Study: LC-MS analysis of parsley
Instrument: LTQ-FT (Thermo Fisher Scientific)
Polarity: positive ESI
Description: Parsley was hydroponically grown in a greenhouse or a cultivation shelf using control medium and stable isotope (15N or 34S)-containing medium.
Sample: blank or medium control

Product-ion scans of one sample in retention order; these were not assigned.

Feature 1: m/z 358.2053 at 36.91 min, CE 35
Ion m/z: 341.126
norm. int.: 100

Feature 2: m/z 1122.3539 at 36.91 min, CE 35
Ion m/z: 677.870; 778.047; 877.991; 890.802; 990.010; 991.246; 1102.259
norm. int.: 11; 6; 24; 10; 100; 19; 5

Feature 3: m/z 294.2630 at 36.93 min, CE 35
Ion m/z: 249.173; 275.996
norm. int.: 100; 4

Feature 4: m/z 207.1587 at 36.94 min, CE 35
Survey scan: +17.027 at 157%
Ion m/z: 88.931; 133.079; 144.944; 151.076; 165.984; 189.108
norm. int.: 27; 55; 38; 100; 6; 8

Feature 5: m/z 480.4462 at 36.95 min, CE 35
Ion m/z: 198.154; 281.083; 286.303; 291.031; 404.227; 420.683; 434.208; 435.132; 459.659; 462.056; 463.054; 464.184
norm. int.: 29; 35; 16; 29; 18; 14; 56; 20; 34; 100; 27; 38

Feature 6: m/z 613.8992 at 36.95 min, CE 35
Ion m/z: 357.180; 533.377; 554.472; 568.177; 575.789; 577.767; 595.658
norm. int.: 57; 29; 22; 100; 35; 50; 64

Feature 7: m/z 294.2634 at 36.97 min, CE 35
Ion m/z: 249.062; 276.062
norm. int.: 100; 4

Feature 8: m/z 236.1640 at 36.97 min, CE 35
Ion m/z: 150.906; 166.021
norm. int.: 9; 100

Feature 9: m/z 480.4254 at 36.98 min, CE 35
Ion m/z: 251.078; 305.897; 362.248; 367.899; 382.296; 394.138; 434.148; 438.991; 445.089; 459.887
norm. int.: 20; 51; 28; 24; 100; 20; 31; 25; 20; 33

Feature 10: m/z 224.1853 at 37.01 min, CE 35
Ion m/z: 182.837; 206.988; 208.022
norm. int.: 75; 100; 10

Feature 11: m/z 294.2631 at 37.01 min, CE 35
Ion m/z: 249.191; 252.990; 276.103
norm. int.: 100; 6; 9

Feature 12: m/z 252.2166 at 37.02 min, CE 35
Ion m/z: 207.076; 211.031; 234.055
norm. int.: 100; 29; 9

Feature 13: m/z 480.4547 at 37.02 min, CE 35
Ion m/z: 297.027; 352.374; 358.881; 371.272; 434.413; 438.788; 450.750; 451.750; 456.470; 462.017; 463.227; 478.182
norm. int.: 16; 17; 14; 10; 23; 29; 7; 7; 9; 100; 21; 32

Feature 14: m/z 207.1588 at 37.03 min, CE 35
Ion m/z: 88.974; 119.081; 132.982; 144.976; 151.074; 189.128
norm. int.: 23; 4; 50; 35; 100; 7

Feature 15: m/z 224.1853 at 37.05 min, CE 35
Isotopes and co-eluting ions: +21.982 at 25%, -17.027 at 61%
Ion m/z: 182.845; 207.042; 208.091
norm. int.: 75; 100; 10

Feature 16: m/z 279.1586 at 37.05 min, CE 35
Ion m/z: 148.970; 167.046; 204.197; 204.860; 261.095
norm. int.: 30; 6; 16; 100; 12

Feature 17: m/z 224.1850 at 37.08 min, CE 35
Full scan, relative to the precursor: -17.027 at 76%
Ion m/z: 182.890; 200.801; 206.159; 207.084; 207.946
norm. int.: 75; 5; 7; 100; 8

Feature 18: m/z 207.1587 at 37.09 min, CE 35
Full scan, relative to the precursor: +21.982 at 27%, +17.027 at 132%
Ion m/z: 88.984; 133.039; 145.086; 150.977; 189.194
norm. int.: 23; 43; 28; 100; 7

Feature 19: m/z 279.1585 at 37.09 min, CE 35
Ion m/z: 149.076; 166.918; 205.042; 243.239; 251.166; 261.188
norm. int.: 43; 11; 100; 4; 8; 9

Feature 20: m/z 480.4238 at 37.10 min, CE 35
Ion m/z: 255.264; 281.193; 335.895; 370.706; 392.879; 399.268; 411.135; 417.461; 434.051; 434.861; 443.936; 450.271; 452.116; 461.982
norm. int.: 16; 44; 21; 33; 13; 14; 10; 36; 11; 11; 12; 42; 18; 100

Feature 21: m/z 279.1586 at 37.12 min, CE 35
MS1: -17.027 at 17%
Ion m/z: 148.969; 166.936; 204.790; 237.853; 261.142
norm. int.: 32; 5; 100; 6; 12

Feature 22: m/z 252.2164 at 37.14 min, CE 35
Ion m/z: 151.044; 207.117; 210.927; 228.817; 234.138
norm. int.: 4; 100; 21; 6; 16

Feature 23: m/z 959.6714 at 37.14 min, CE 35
Ion m/z: 919.347
norm. int.: 100

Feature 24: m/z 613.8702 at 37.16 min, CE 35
Ion m/z: 328.342; 356.074; 358.780; 484.033; 516.208; 526.191; 567.326; 572.543; 583.920; 595.298; 596.965
norm. int.: 24; 11; 44; 28; 42; 20; 21; 17; 45; 100; 94

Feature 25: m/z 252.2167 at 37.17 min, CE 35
Ion m/z: 207.035; 210.988; 228.847; 234.101
norm. int.: 100; 22; 9; 15

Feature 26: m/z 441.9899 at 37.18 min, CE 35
Ion m/z: 143.911; 367.853; 369.151; 380.355; 386.475; 395.144; 396.045; 396.989; 406.110; 411.220; 411.941; 423.951; 427.332; 432.376
norm. int.: 12; 51; 11; 22; 22; 20; 26; 15; 43; 13; 12; 100; 26; 18

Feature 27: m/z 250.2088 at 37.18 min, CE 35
Ion m/z: 114.979; 115.881; 117.870; 153.186; 173.220; 174.108; 180.094; 187.058; 194.057; 208.794; 215.171; 226.902; 232.079; 233.072
norm. int.: 30; 41; 9; 12; 54; 93; 15; 14; 10; 100; 10; 20; 62; 58

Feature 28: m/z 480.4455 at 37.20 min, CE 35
Ion m/z: 367.168; 386.336; 390.087; 393.268; 398.753; 418.331; 421.280; 423.055; 436.953; 438.819; 451.132; 462.307; 471.371
norm. int.: 22; 55; 33; 42; 26; 73; 31; 26; 15; 24; 41; 100; 92

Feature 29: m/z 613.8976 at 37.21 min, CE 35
Ion m/z: 399.180; 526.107; 533.210; 559.386; 595.774; 596.798; 599.581
norm. int.: 18; 27; 31; 100; 81; 29; 31

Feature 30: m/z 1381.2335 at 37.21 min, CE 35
Ion m/z: 1364.259
norm. int.: 100

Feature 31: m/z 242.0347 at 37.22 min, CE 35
Ion m/z: 94.970; 109.030; 110.948; 113.013; 129.172; 171.067; 196.062; 196.950; 200.939; 205.198; 218.958; 223.269; 224.244; 225.074
norm. int.: 12; 22; 6; 10; 7; 6; 12; 5; 100; 11; 5; 29; 42; 6

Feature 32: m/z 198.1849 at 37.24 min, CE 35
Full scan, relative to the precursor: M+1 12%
Ion m/z: 68.908; 79.035; 80.927; 83.030; 93.056; 94.934; 97.024; 100.055; 107.065; 111.026; 114.105; 121.072; 128.145; 180.058
norm. int.: 52; 24; 48; 100; 39; 39; 82; 25; 67; 33; 27; 48; 25; 25

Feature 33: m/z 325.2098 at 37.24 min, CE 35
Ion m/z: 268.115; 269.136
norm. int.: 42; 100

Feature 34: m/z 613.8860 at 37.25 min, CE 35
Ion m/z: 267.087; 282.255; 357.197; 358.100; 524.428; 547.216; 567.504; 568.164; 569.250; 575.606; 590.262; 591.349; 602.980; 604.947
norm. int.: 29; 60; 25; 27; 55; 39; 58; 22; 58; 55; 50; 30; 100; 41

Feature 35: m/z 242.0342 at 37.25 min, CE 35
Ion m/z: 80.889; 97.014; 108.982; 109.924; 128.977; 135.109; 142.014; 148.905; 200.961; 205.194; 206.020; 213.815; 223.280; 224.173
norm. int.: 12; 8; 12; 7; 7; 10; 7; 12; 100; 15; 8; 7; 35; 51

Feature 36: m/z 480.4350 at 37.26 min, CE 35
Ion m/z: 180.993; 392.399; 393.294; 399.238; 399.929; 407.949; 411.831; 423.915; 427.226; 434.069; 435.243; 439.319; 460.822; 463.513
norm. int.: 51; 37; 54; 48; 63; 44; 85; 100; 45; 57; 78; 73; 41; 45

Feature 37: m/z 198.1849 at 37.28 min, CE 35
Ion m/z: 68.975; 80.927; 82.918; 85.968; 93.001; 95.026; 97.019; 100.015; 106.965; 111.005; 114.051; 121.014; 128.055; 180.051
norm. int.: 46; 57; 100; 23; 50; 55; 80; 23; 55; 39; 35; 49; 30; 26

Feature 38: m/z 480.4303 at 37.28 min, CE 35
Ion m/z: 185.874; 321.017; 421.750; 433.991; 444.048; 444.655; 462.203; 464.894
norm. int.: 30; 35; 35; 100; 69; 54; 60; 30

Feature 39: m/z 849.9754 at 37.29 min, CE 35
Ion m/z: 464.305; 632.038; 729.351; 752.808; 831.819
norm. int.: 47; 44; 100; 34; 84

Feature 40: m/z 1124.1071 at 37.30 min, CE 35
Ion m/z: 1053.779; 1087.647; 1106.708
norm. int.: 73; 53; 100

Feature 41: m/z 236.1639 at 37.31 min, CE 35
Ion m/z: 151.034; 165.983
norm. int.: 9; 100

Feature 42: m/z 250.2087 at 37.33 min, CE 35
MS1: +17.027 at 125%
Ion m/z: 101.026; 114.894; 115.976; 117.062; 162.023; 173.072; 173.975; 180.101; 186.776; 204.023; 208.871; 232.236; 233.001; 233.944
norm. int.: 21; 12; 16; 16; 8; 32; 100; 22; 16; 22; 82; 38; 27; 8

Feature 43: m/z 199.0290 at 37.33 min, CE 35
Ion m/z: 68.995; 80.999; 82.923; 85.943; 92.986; 95.017; 96.931; 106.933; 110.988; 120.987; 128.033; 157.992; 163.053; 181.108
norm. int.: 50; 51; 100; 25; 38; 41; 86; 57; 59; 56; 26; 74; 27; 43

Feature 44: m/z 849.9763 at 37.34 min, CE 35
Ion m/z: 619.565; 758.473; 768.233; 803.192; 832.877
norm. int.: 90; 31; 100; 58; 41

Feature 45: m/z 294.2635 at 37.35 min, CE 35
Ion m/z: 249.059; 276.147
norm. int.: 100; 5

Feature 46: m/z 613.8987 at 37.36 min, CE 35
Ion m/z: 297.136; 445.170; 534.003; 541.669; 560.139; 588.970; 595.581; 602.376; 605.603
norm. int.: 65; 37; 15; 26; 16; 23; 100; 64; 33

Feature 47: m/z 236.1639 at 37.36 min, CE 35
Ion m/z: 151.068; 166.066
norm. int.: 10; 100

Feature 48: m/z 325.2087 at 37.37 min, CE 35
Ion m/z: 268.181; 269.235
norm. int.: 49; 100

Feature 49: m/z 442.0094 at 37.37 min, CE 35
Ion m/z: 296.891; 312.235; 344.214; 368.008; 369.008; 386.046; 387.022; 395.797; 398.867; 418.004; 418.819; 423.402; 424.132; 425.458
norm. int.: 20; 16; 23; 16; 100; 11; 24; 35; 25; 14; 12; 17; 35; 18

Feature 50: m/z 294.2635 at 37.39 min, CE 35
Ion m/z: 231.170; 249.062; 276.039
norm. int.: 6; 100; 5

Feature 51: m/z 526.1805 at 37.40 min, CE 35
Ion m/z: 197.783; 343.785; 344.672; 429.252; 473.492; 480.299; 483.220; 507.996
norm. int.: 24; 32; 42; 20; 100; 48; 26; 20

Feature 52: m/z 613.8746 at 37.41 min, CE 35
Ion m/z: 356.998; 499.290; 540.459; 551.549
norm. int.: 100; 60; 35; 87

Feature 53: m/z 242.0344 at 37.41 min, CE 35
Ion m/z: 80.979; 135.057; 143.135; 149.068; 196.209; 197.205; 197.934; 200.919; 205.215; 214.067; 223.195; 224.112; 225.179
norm. int.: 8; 7; 5; 5; 10; 5; 5; 100; 7; 8; 28; 30; 11

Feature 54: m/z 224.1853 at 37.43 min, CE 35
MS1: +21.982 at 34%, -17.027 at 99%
Ion m/z: 182.891; 200.856; 205.939; 207.005; 208.025
norm. int.: 80; 5; 5; 100; 6

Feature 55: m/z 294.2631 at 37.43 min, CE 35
Ion m/z: 249.015
norm. int.: 100

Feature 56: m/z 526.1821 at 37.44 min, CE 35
Ion m/z: 418.913; 461.790; 480.000; 480.747; 482.195; 484.432; 488.074; 506.950; 509.264; 511.879
norm. int.: 25; 22; 84; 100; 96; 34; 35; 28; 66; 66

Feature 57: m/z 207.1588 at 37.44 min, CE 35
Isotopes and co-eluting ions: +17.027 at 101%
Ion m/z: 88.994; 133.030; 144.970; 151.007; 189.091
norm. int.: 22; 40; 30; 100; 11

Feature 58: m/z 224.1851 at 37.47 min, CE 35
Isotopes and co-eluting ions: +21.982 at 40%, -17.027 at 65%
Ion m/z: 182.861; 207.103; 208.061
norm. int.: 74; 100; 5

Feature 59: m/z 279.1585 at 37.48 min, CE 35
Ion m/z: 135.009; 146.984; 148.945; 166.987; 206.807; 221.215; 232.940; 235.039; 237.181; 238.044; 261.172
norm. int.: 6; 11; 100; 27; 9; 11; 19; 9; 4; 9; 45

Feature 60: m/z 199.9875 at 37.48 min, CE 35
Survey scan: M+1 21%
Ion m/z: 158.871
norm. int.: 100

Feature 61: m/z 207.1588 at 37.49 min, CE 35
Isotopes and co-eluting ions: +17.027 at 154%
Ion m/z: 88.953; 133.006; 145.078; 150.985; 189.102
norm. int.: 20; 51; 28; 100; 11

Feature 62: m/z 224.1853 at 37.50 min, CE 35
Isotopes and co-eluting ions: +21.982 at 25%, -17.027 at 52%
Ion m/z: 182.877; 207.143; 208.088
norm. int.: 81; 100; 8

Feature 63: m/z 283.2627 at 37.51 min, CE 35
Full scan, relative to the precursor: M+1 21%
Ion m/z: 94.949; 109.045; 121.096; 122.976; 135.163; 137.085; 149.030; 151.162; 163.197; 177.019; 237.144; 241.079; 265.163; 267.093
norm. int.: 20; 10; 6; 8; 18; 6; 10; 8; 8; 7; 9; 7; 100; 6

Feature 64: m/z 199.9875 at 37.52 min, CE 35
Ion m/z: 158.897
norm. int.: 100

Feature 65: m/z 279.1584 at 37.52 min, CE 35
Ion m/z: 149.055; 167.066; 204.936; 243.034; 261.084
norm. int.: 37; 5; 100; 5; 14

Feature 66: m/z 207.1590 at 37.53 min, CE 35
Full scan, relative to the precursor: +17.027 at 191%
Ion m/z: 89.001; 133.037; 145.082; 150.983; 189.154
norm. int.: 23; 46; 32; 100; 8

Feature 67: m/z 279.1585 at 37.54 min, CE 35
Ion m/z: 148.911; 166.999; 204.882; 243.293; 261.146
norm. int.: 30; 6; 100; 4; 9

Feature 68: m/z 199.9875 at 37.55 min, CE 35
Ion m/z: 158.965; 182.128
norm. int.: 100; 4

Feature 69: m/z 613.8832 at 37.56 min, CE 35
Ion m/z: 357.178; 509.222; 512.055; 528.750; 567.957; 576.246; 589.826; 595.866; 598.274
norm. int.: 37; 72; 73; 37; 100; 37; 72; 48; 55

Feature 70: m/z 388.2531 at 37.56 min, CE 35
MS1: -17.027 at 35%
Ion m/z: 370.668; 371.367
norm. int.: 10; 100

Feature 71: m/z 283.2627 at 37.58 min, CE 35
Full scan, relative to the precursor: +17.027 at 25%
Ion m/z: 94.941; 109.004; 111.063; 121.068; 123.033; 135.099; 137.103; 149.014; 163.189; 177.088; 247.259; 265.157; 268.048
norm. int.: 14; 14; 6; 7; 9; 13; 4; 11; 16; 11; 42; 100; 6

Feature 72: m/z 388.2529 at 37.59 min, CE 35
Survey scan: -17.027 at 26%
Ion m/z: 371.245
norm. int.: 100

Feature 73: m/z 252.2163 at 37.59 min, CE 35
Ion m/z: 207.060; 210.889; 234.006
norm. int.: 100; 34; 15

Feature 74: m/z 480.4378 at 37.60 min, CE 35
Ion m/z: 364.207; 381.221; 384.984; 399.298; 400.304; 423.393; 436.234; 438.894; 442.094; 452.253; 460.395; 461.028; 462.123; 463.111
norm. int.: 100; 100; 44; 53; 76; 41; 94; 39; 34; 29; 86; 51; 58; 78

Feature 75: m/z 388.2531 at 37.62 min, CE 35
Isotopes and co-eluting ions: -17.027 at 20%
Ion m/z: 371.257
norm. int.: 100

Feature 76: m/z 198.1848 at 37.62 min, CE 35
Ion m/z: 68.995; 78.952; 80.958; 82.997; 92.956; 94.943; 96.931; 99.937; 106.993; 111.046; 113.962; 121.058; 128.098; 180.149
norm. int.: 63; 28; 51; 100; 50; 54; 91; 28; 70; 49; 26; 58; 35; 21

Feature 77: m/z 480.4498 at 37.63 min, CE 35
Ion m/z: 339.266; 341.283; 372.778; 383.040; 418.738; 439.292; 440.290; 444.790; 462.080; 463.094
norm. int.: 57; 13; 19; 31; 9; 42; 13; 15; 64; 100

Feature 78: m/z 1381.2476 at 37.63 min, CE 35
Ion m/z: 1345.433
norm. int.: 100

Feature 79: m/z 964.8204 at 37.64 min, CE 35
Ion m/z: 950.519
norm. int.: 100

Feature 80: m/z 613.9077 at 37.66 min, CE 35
Ion m/z: 357.400; 552.301; 569.756; 575.957
norm. int.: 79; 100; 28; 78

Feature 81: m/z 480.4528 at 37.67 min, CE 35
Ion m/z: 203.156; 435.124; 438.187; 451.918; 462.224
norm. int.: 16; 100; 27; 9; 69

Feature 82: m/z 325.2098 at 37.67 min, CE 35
Ion m/z: 268.140; 269.204
norm. int.: 44; 100

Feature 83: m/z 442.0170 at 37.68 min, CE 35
Ion m/z: 296.193; 313.923; 315.281; 328.652; 352.693; 368.945; 378.914; 383.996; 397.423; 401.166; 411.280; 413.137; 424.015; 425.227
norm. int.: 28; 34; 29; 17; 53; 29; 88; 33; 22; 100; 69; 36; 96; 19

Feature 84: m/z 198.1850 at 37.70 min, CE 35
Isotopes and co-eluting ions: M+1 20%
Ion m/z: 68.962; 80.925; 82.897; 92.998; 94.992; 96.972; 100.010; 106.973; 111.014; 114.029; 121.000; 124.936; 128.111; 180.165
norm. int.: 40; 59; 96; 45; 52; 100; 30; 55; 33; 36; 54; 26; 30; 25

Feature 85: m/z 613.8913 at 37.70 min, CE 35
Ion m/z: 281.256; 432.238; 464.313; 595.784
norm. int.: 75; 100; 63; 81

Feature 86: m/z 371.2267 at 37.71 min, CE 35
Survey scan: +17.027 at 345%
Ion m/z: 111.133; 128.969; 133.044; 146.933; 175.138; 177.017; 221.240; 258.843; 265.185; 282.917; 327.211; 353.108; 354.248; 355.139
norm. int.: 11; 7; 100; 17; 8; 86; 29; 14; 32; 35; 19; 55; 17; 58

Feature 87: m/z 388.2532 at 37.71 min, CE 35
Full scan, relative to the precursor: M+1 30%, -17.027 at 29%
Ion m/z: 371.331; 372.269
norm. int.: 8; 100

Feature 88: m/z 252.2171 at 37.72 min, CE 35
Ion m/z: 207.137; 211.012; 234.229; 235.097
norm. int.: 100; 22; 9; 4

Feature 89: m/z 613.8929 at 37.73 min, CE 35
Ion m/z: 269.070; 389.200; 393.315; 509.201; 538.453; 567.752; 568.812; 577.782; 596.150; 598.442
norm. int.: 8; 22; 100; 15; 22; 27; 26; 11; 28; 12

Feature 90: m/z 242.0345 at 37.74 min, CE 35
Ion m/z: 73.926; 80.910; 95.088; 109.144; 125.058; 131.057; 162.933; 185.112; 196.960; 200.903; 205.005; 213.135; 223.097; 224.011
norm. int.: 8; 8; 8; 15; 8; 7; 9; 9; 18; 100; 24; 9; 63; 56

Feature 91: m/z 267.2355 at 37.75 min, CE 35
Ion m/z: 95.084; 97.021; 139.093; 149.074; 169.065; 191.133; 209.162; 210.754; 226.238; 231.151; 234.956; 249.144; 250.088; 251.063
norm. int.: 9; 10; 7; 17; 8; 8; 12; 20; 11; 25; 24; 100; 17; 17
